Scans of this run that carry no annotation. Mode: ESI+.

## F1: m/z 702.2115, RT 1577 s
MZ|Height
73.0471|39
147.0657|15
207.0319|29
223.0637|84
225.0422|19
266.9998|37
281.0501|63
297.0815|31
299.0601|39
341.0173|41
355.0693|59
356.0709|26
371.1004|100
372.1023|41
373.1010|27
429.0894|34
445.1190|55
446.1212|34

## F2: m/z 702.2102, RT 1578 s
MZ|Height
73.0467|52
147.0649|18
207.0323|21
223.0635|77
225.0436|19
266.9983|40
281.0515|51
285.0080|19
297.0837|30
299.0623|24
341.0160|30
355.0705|67
356.0683|22
359.0277|18
371.1013|100
372.1036|31
429.0883|21
445.1230|44

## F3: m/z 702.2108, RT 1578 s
MZ|Height
73.0462|55
149.0438|19
207.0325|25
223.0635|86
224.0632|20
225.0453|18
266.9992|47
281.0511|62
285.0088|20
297.0823|29
299.0623|37
341.0170|35
355.0699|75
356.0696|20
371.1015|100
372.1015|30
429.0909|23
445.1195|57

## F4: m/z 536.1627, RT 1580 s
MZ|Height
73.0474|44
91.0575|14
147.0650|68
149.0452|24
167.0546|35
221.0855|29
225.0444|12
281.0521|100
282.0518|10
282.2813|35
283.0482|12
299.0649|47
326.9649|19
415.0368|23
503.1083|45
504.1086|11
505.1036|16
536.1669|18

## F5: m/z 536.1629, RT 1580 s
MZ|Height
73.0469|36
91.0568|9
147.0655|55
149.0439|34
167.0550|17
265.0215|12
281.0519|100
281.2932|9
282.0525|18
282.2811|23
283.0520|9
299.0629|46
300.0597|9
345.9752|8
415.0363|9
416.0376|8
503.1070|16
519.1412|13

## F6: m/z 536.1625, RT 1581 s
MZ|Height
73.0464|40
91.0562|22
147.0659|48
149.0449|42
167.0564|32
221.0881|15
265.0218|12
281.0511|100
282.0486|24
282.2781|26
283.0480|17
299.0621|51
326.9660|22
415.0386|13
503.1091|25
504.1071|18
519.1389|19
536.1625|13

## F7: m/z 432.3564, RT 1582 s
MZ|Height
69.0695|4
123.0802|3
150.0683|4
151.0753|100
152.0795|6
165.0911|4
177.0911|4
178.0936|2
191.1068|14
205.1222|4
432.3599|21

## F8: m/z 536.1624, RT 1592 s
MZ|Height
73.0466|52
147.0657|48
149.0453|34
167.0543|22
221.0839|13
265.0192|14
281.0519|100
282.0515|26
282.2776|49
283.0477|16
299.0627|66
300.0635|13
326.9671|15
415.0359|20
503.1110|28
504.1096|17
505.1064|16
519.1406|17

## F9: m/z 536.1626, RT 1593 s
MZ|Height
73.0469|41
91.0569|17
147.0652|53
149.0449|48
167.0555|14
207.0326|13
221.0848|12
223.0641|15
265.0193|13
281.0520|100
282.0523|34
282.2794|43
283.0482|15
299.0619|57
415.0367|17
503.1082|27
504.1030|16
519.1426|15

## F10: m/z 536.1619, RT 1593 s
MZ|Height
73.0469|47
91.0568|10
147.0653|41
149.0446|32
167.0557|16
265.0207|16
281.0511|100
282.0510|20
282.2788|29
283.0462|9
299.0605|37
299.3024|8
326.9682|12
415.0352|17
503.1111|30
504.1068|7
505.1030|12
519.1374|8

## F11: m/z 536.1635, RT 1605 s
MZ|Height
73.0466|47
81.0710|10
91.0562|16
147.0654|43
149.0441|28
167.0557|17
221.0852|14
281.0516|63
281.2932|18
282.0510|11
282.2791|100
299.0600|20
300.0633|10
415.0363|11
503.1113|13
504.1063|15
505.1027|13
519.1465|11

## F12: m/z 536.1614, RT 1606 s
MZ|Height
73.0460|61
147.0670|21
148.0637|13
149.0455|41
167.0534|17
221.0842|26
265.0178|15
281.0500|84
281.2938|27
282.2797|100
283.0468|22
299.0586|37
299.3051|23
300.0576|18
326.9731|19
503.1092|24
505.0904|18
536.1694|17

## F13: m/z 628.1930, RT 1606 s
MZ|Height
73.0466|94
91.0576|23
149.0449|21
207.0329|46
223.0644|100
224.0634|28
267.0005|61
281.0548|37
283.0388|23
285.0113|40
297.0817|30
299.0618|29
355.0695|71
356.0712|26
371.1011|82
372.1013|43
373.1023|23
445.1175|33

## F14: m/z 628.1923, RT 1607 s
MZ|Height
73.0470|36
167.0566|10
207.0313|24
223.0634|49
224.0651|15
225.0430|18
267.0001|28
281.0512|34
285.0091|19
297.0835|10
299.0623|20
355.0705|24
356.0716|11
357.0696|9
371.1006|100
372.1020|40
373.0996|14
445.1176|17

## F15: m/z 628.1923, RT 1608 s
MZ|Height
73.0466|43
149.0446|15
207.0317|17
223.0630|54
224.0642|18
225.0435|16
266.9991|29
281.0505|39
285.0073|21
286.0082|11
297.0843|14
299.0623|16
341.0183|16
355.0673|36
371.1007|100
372.1013|26
373.1004|12
445.1219|25

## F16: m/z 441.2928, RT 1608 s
MZ|Height
45.0325|12
62.0591|13
97.1020|19
107.0845|11
108.0534|9
111.0432|9
137.0592|9
165.0690|9
173.9194|9
177.1073|9
239.1577|10
315.1603|11
359.0347|9
375.9675|9
377.2099|12
421.3685|10
422.3951|9
441.2962|100

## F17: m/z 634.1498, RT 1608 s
MZ|Height
73.0481|14
91.0580|6
93.0562|8
149.0444|7
159.1148|7
225.0048|6
225.0589|11
226.0704|6
283.0475|8
284.0454|6
285.0490|7
299.0823|6
359.0785|8
372.1034|13
373.1042|10
374.1020|8
375.0847|7
634.1498|100

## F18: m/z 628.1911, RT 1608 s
MZ|Height
73.0467|61
91.0562|17
149.0443|11
207.0316|22
223.0633|69
225.0421|20
266.9991|37
281.0510|44
285.0111|19
297.0826|20
299.0615|26
341.0174|12
355.0709|40
356.0698|13
371.1011|100
372.1010|28
373.0999|22
445.1228|15

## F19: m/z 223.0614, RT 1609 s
MZ|Height
45.0149|12
73.0460|15
75.0258|9
91.0573|11
118.9969|13
133.0139|20
137.0080|6
151.0247|6
155.9761|5
175.9893|5
176.9837|5
191.0014|26
192.0033|5
193.9883|8
207.0322|100
207.1854|5
208.0329|28
209.0130|13

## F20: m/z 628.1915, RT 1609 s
MZ|Height
73.0472|46
91.0571|13
207.0313|30
223.0636|66
225.0432|11
266.9993|34
267.9980|11
281.0514|44
285.0099|17
297.0823|12
299.0618|20
341.0167|12
355.0695|38
356.0701|11
371.0999|100
372.1029|28
373.0995|19
445.1206|17

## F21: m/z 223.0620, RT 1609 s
MZ|Height
45.0156|5
73.0469|10
91.0581|6
95.0595|7
115.0019|7
117.0216|4
118.9990|9
133.0134|11
137.9645|5
151.0240|8
155.0221|4
160.9554|4
171.0131|4
180.9792|4
191.0002|19
207.0315|100
208.0339|20
209.0149|10

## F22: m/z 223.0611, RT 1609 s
MZ|Height
73.0468|13
75.0262|10
95.0612|9
118.9973|12
121.0164|7
133.0142|10
145.0506|7
151.0244|9
175.9780|6
176.9853|7
180.9797|8
191.0007|28
192.0030|6
196.9724|7
207.0325|100
207.1897|8
208.0323|18
209.0102|11

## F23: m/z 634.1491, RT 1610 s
MZ|Height
59.0476|9
73.0461|23
91.0580|19
95.0486|10
209.0292|14
223.0653|9
225.0661|19
269.0028|10
299.0828|11
343.0139|9
358.0702|15
373.0987|15
374.1002|12
375.0943|33
376.0963|10
449.1174|9
581.0721|10
634.1533|100

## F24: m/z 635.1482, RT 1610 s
MZ|Height
57.0727|8
70.0762|9
109.1039|9
149.0441|9
201.1059|8
224.0620|6
272.0029|8
336.7826|7
341.0477|6
343.0168|6
348.1214|6
349.9351|8
373.0954|7
375.0952|8
432.0975|10
450.1216|7
633.1487|100
635.1542|88

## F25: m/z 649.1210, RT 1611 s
MZ|Height
113.0592|9
398.2516|4
427.1003|7
463.3033|5
499.4356|4
617.3226|5
647.3681|6
649.1250|100

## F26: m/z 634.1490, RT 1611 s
MZ|Height
75.0481|8
123.1148|8
171.1585|8
208.0308|6
223.0655|16
223.0885|7
224.0640|7
225.0619|23
266.0172|7
269.9897|9
283.0451|11
291.2152|10
301.0790|8
341.0192|7
372.1083|8
373.0995|21
374.1028|9
634.1540|100

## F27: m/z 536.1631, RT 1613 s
MZ|Height
73.0462|50
91.0572|14
135.0425|11
147.0666|24
149.0436|45
207.0322|25
281.0512|25
281.2931|14
282.0508|20
282.2782|100
283.2841|15
299.0617|63
300.0592|11
344.9816|13
415.0338|11
416.0413|11
503.1042|35
520.1437|13

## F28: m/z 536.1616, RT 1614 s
MZ|Height
73.0474|25
97.0649|10
106.0889|10
147.0647|17
147.1803|15
149.0439|39
167.0559|11
221.0828|25
281.0503|100
282.0515|18
282.2786|67
283.2845|18
299.0641|26
299.3062|12
326.9654|13
416.0407|11
503.0979|14
519.1398|14

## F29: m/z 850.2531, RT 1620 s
MZ|Height
73.0466|25
223.0640|25
266.9992|35
268.0054|19
281.0544|41
282.0573|23
297.0874|19
299.0651|21
341.0208|23
355.0693|100
356.0736|49
357.0716|20
359.0313|26
371.1014|70
372.1045|20
429.0854|33
445.1215|29
446.1190|26

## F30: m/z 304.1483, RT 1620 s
MZ|Height
127.1114|4
149.1293|4
175.0871|5
180.0697|7
185.0613|6
193.0769|6
200.0848|12
201.0912|4
208.0997|8
221.1307|5
230.1338|6
237.0591|4
237.1206|100
238.1174|4
244.1310|18
258.1255|12
259.1232|5
274.1354|8

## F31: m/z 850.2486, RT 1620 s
MZ|Height
73.0463|14
147.0657|13
207.0333|13
223.0634|31
224.0614|10
267.0002|23
281.0493|21
341.0180|37
342.0221|10
355.0706|100
356.0730|22
357.0682|15
359.0275|15
371.1004|37
372.1051|14
429.0905|20
445.1188|22
446.1230|13

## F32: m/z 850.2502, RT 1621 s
MZ|Height
73.0460|22
149.0443|20
223.0642|55
267.0007|18
281.0500|54
282.0484|14
286.0067|14
299.0609|31
341.0147|41
355.0694|100
356.0695|31
357.0733|15
359.0290|16
371.1031|65
372.1005|18
429.0880|17
445.1214|25
446.1239|13

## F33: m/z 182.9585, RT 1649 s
MZ|Height
56.9418|51
72.9370|17
74.9529|29
97.9160|16
97.9682|100
113.9630|78
115.9802|26
117.9783|16
129.0699|15
131.9747|69
132.9575|20
135.0883|16
145.0229|18
154.9623|20
155.9748|13
159.9684|36
165.0626|14
166.0663|16

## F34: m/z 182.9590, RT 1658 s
MZ|Height
56.9402|18
68.9340|11
96.9725|6
97.9238|14
97.9680|100
112.9504|6
113.9642|22
114.9500|7
116.9715|11
128.0618|9
131.9735|14
132.9037|11
141.9595|35
141.9955|10
149.9789|6
154.0620|8
159.9689|20
160.9723|6

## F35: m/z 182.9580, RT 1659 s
MZ|Height
56.9418|9
72.9363|18
74.9546|10
84.9589|11
90.9492|15
97.9684|100
100.8959|15
112.9536|9
113.9633|25
115.9793|10
131.9734|33
135.9551|10
141.9605|23
143.9319|15
153.9500|9
155.0049|10
159.9704|16
167.0745|13

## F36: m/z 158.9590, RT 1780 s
MZ|Height
47.9901|11
55.9337|100
71.9289|44
72.9370|45
78.9977|10
88.9913|10
90.9487|19
106.9916|12
108.9596|17
113.9647|13
116.9222|10
116.9756|11
117.9334|10
128.9519|15
135.9458|48
136.9507|10
146.9607|31
153.9553|14

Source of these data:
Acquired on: Bruker Daltonics maXis series
Run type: pooled QC
Method: diluted 1:10 injection, positive mode
Data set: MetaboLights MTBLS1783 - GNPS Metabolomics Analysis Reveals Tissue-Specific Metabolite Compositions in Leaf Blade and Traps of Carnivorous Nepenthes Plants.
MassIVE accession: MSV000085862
